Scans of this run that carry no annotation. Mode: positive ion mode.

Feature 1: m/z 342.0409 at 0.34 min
82.9454 <5%> | 123.0363 <8%> | 174.0118 <100%> | 174.9972 <6%> | 175.0232 <6%> | 176.0258 <6%> | 176.0659 <12%> | 212.9982 <57%> | 214.0033 <5%> | 215.0121 <22%>

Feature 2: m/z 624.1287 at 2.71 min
271.0593 <4%> | 331.9527 <2%> | 393.9691 <4%> | 415.9716 <2%> | 455.9849 <3%> | 475.9922 <4%> | 477.9883 <6%> | 540.0042 <15%> | 558.0151 <5%> | 622.0283 <100%>

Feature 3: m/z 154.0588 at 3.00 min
101.0191 <18%> | 107.0281 <16%> | 109.0450 <10%> | 121.0440 <9%> | 127.0343 <100%> | 128.0388 <15%> | 129.0432 <9%> | 141.0142 <8%> | 141.0506 <6%> | 151.0343 <29%>

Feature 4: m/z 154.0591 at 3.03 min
101.0191 <15%> | 101.0377 <6%> | 107.0281 <13%> | 109.0449 <8%> | 121.0444 <9%> | 127.0345 <100%> | 128.0381 <7%> | 129.0447 <11%> | 141.0494 <6%> | 151.0347 <21%>

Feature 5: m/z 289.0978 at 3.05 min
139.0346 <61%> | 140.0360 <5%> | 151.0348 <16%> | 152.0364 <6%> | 166.0419 <5%> | 173.0521 <8%> | 193.0557 <9%> | 200.0598 <14%> | 220.0658 <100%> | 221.0688 <19%>

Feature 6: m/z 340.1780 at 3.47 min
111.0376 <79%> | 115.0362 <74%> | 133.0917 <87%> | 163.0560 <66%> | 177.1056 <76%> | 181.0423 <79%> | 251.0817 <88%> | 277.0931 <100%>

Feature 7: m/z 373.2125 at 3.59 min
89.0589 <37%> | 133.0856 <100%> | 177.1102 <95%> | 243.1177 <28%> | 247.9272 <31%> | 261.1261 <29%> | 271.9301 <31%> | 273.0435 <28%> | 303.0436 <28%> | 303.1363 <35%>

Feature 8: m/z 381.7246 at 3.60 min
133.0830 <22%> | 177.1027 <12%> | 207.0533 <85%> | 233.0703 <41%> | 251.0773 <100%> | 277.0931 <62%> | 278.0948 <18%> | 295.1026 <14%> | 321.1193 <38%> | 365.1475 <22%>

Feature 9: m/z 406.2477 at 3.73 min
89.0603 <5%> | 133.0691 <4%> | 147.0827 <13%> | 148.0879 <57%> | 167.0244 <4%> | 177.1142 <4%> | 185.0259 <5%> | 200.0361 <75%> | 228.0676 <100%> | 271.1081 <10%>

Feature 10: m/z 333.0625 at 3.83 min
198.0786 <16%> | 212.0906 <18%> | 213.1003 <29%> | 226.0738 <22%> | 229.0961 <21%> | 240.0909 <29%> | 241.0969 <100%> | 242.0999 <19%> | 255.1132 <20%> | 283.1093 <16%>

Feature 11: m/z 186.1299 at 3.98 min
94.0602 <9%> | 106.0667 <10%> | 123.0631 <7%> | 136.0395 <13%> | 137.0148 <46%> | 138.0545 <49%> | 154.0496 <18%> | 165.0156 <37%> | 166.0180 <100%> | 167.0134 <8%>

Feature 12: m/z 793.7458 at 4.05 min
183.1487 <25%> | 211.1454 <25%> | 213.0865 <100%> | 214.0890 <18%> | 231.0640 <16%> | 284.1247 <47%> | 339.2043 <55%> | 443.1420 <23%> | 514.1802 <30%> | 763.9350 <16%>

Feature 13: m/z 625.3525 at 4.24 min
393.9738 <5%> | 413.9796 <2%> | 455.9901 <3%> | 475.9946 <4%> | 477.9921 <7%> | 540.0096 <14%> | 541.0128 <5%> | 558.0172 <5%> | 622.0373 <100%> | 623.0407 <30%>

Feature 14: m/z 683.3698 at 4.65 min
192.0983 <21%> | 194.1162 <47%> | 204.1020 <35%> | 266.1015 <100%> | 267.1037 <27%> | 303.1708 <25%> | 319.2003 <27%> | 506.3468 <94%> | 507.3512 <34%> | 622.0129 <16%>

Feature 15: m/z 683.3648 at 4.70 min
192.0997 <7%> | 194.1172 <33%> | 204.0979 <10%> | 220.0958 <10%> | 266.1012 <100%> | 267.1063 <16%> | 303.1717 <18%> | 319.2016 <11%> | 391.1824 <9%> | 506.3443 <6%>

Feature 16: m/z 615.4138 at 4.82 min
183.0670 <10%> | 201.0784 <12%> | 219.0923 <17%> | 232.9746 <7%> | 237.0994 <100%> | 327.1839 <10%> | 345.1978 <8%> | 363.2036 <81%> | 364.2066 <12%> | 386.3183 <6%>

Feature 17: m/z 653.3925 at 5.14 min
126.0900 <3%> | 134.0976 <6%> | 176.1065 <8%> | 218.1103 <2%> | 230.1107 <3%> | 236.1272 <100%> | 237.1290 <13%> | 293.1748 <3%> | 361.2127 <14%> | 362.2131 <3%>

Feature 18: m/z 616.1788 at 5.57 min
152.0653 <1%> | 265.1053 <1%> | 498.1550 <4%> | 499.1530 <1%> | 555.1760 <2%> | 557.1620 <41%> | 558.1641 <16%> | 559.1670 <2%> | 614.1766 <4%> | 616.1779 <100%>

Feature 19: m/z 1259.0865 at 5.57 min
120.0819 <17%> | 129.1006 <11%> | 136.0749 <11%> | 248.1233 <37%> | 270.1403 <19%> | 381.1748 <11%> | 398.1946 <10%> | 416.2129 <100%> | 417.2156 <27%> | 440.2129 <20%>

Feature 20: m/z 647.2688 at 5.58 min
205.0971 <11%> | 255.1166 <12%> | 285.1240 <9%> | 299.1403 <100%> | 300.1439 <24%> | 301.1193 <11%> | 327.1361 <10%> | 441.1676 <13%> | 443.1855 <10%> | 647.2711 <23%>

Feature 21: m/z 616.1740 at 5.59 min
498.1488 <5%> | 543.1427 <2%> | 555.1686 <4%> | 557.1608 <56%> | 558.1647 <21%> | 559.1702 <4%> | 614.1772 <6%> | 616.1760 <100%>

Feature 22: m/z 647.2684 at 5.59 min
190.0789 <8%> | 205.0971 <8%> | 299.1393 <100%> | 300.1454 <16%> | 301.1183 <8%> | 327.1292 <8%> | 441.1666 <13%> | 443.1837 <12%> | 645.2545 <7%> | 647.2769 <15%>

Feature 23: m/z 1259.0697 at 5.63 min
120.0809 <22%> | 129.1017 <13%> | 136.0758 <24%> | 147.0773 <14%> | 248.1220 <47%> | 270.1414 <13%> | 398.1947 <13%> | 416.2138 <100%> | 417.2152 <19%> | 440.2181 <18%>

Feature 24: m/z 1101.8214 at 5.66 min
120.0801 <20%> | 129.1014 <13%> | 136.0760 <35%> | 147.0751 <21%> | 248.1231 <35%> | 270.1426 <16%> | 398.2011 <15%> | 416.2148 <100%> | 417.2164 <17%> | 440.2109 <22%>

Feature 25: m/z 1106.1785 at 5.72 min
101.0710 <32%> | 120.0804 <65%> | 136.0742 <66%> | 216.0927 <20%> | 248.1244 <58%> | 270.1440 <21%> | 416.2121 <100%> | 417.2206 <24%> | 437.1933 <40%> | 440.2169 <39%>

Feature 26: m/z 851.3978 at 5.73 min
93.0720 <5%> | 120.0809 <15%> | 184.0762 <5%> | 207.1100 <11%> | 240.1317 <6%> | 437.1939 <100%> | 438.1991 <28%> | 439.1929 <7%> | 505.0797 <5%> | 618.1752 <5%>

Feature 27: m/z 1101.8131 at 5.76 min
120.0801 <62%> | 136.0754 <65%> | 147.0754 <38%> | 230.1140 <22%> | 248.1215 <55%> | 270.1429 <22%> | 398.2027 <27%> | 416.2116 <100%> | 440.2137 <39%> | 702.3429 <24%>

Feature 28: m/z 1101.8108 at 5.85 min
120.0791 <31%> | 136.0755 <47%> | 147.0768 <36%> | 216.0954 <16%> | 248.1226 <63%> | 270.1435 <19%> | 398.2045 <27%> | 416.2137 <100%> | 417.2170 <21%> | 440.2133 <26%>

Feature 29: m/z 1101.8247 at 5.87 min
120.0789 <37%> | 129.1008 <18%> | 136.0752 <27%> | 147.0741 <16%> | 248.1232 <54%> | 270.1427 <23%> | 398.1971 <28%> | 416.2147 <100%> | 417.2174 <24%> | 440.2085 <24%>

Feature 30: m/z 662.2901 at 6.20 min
255.1169 <17%> | 283.1046 <10%> | 300.1438 <12%> | 313.1548 <100%> | 314.1625 <23%> | 341.1489 <14%> | 455.1759 <21%> | 456.1817 <11%> | 457.1972 <12%> | 662.2891 <9%>

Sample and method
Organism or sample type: Homo sapiens
Acquired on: maXis
Material: plasma
Project: S aureus infection biomarkers
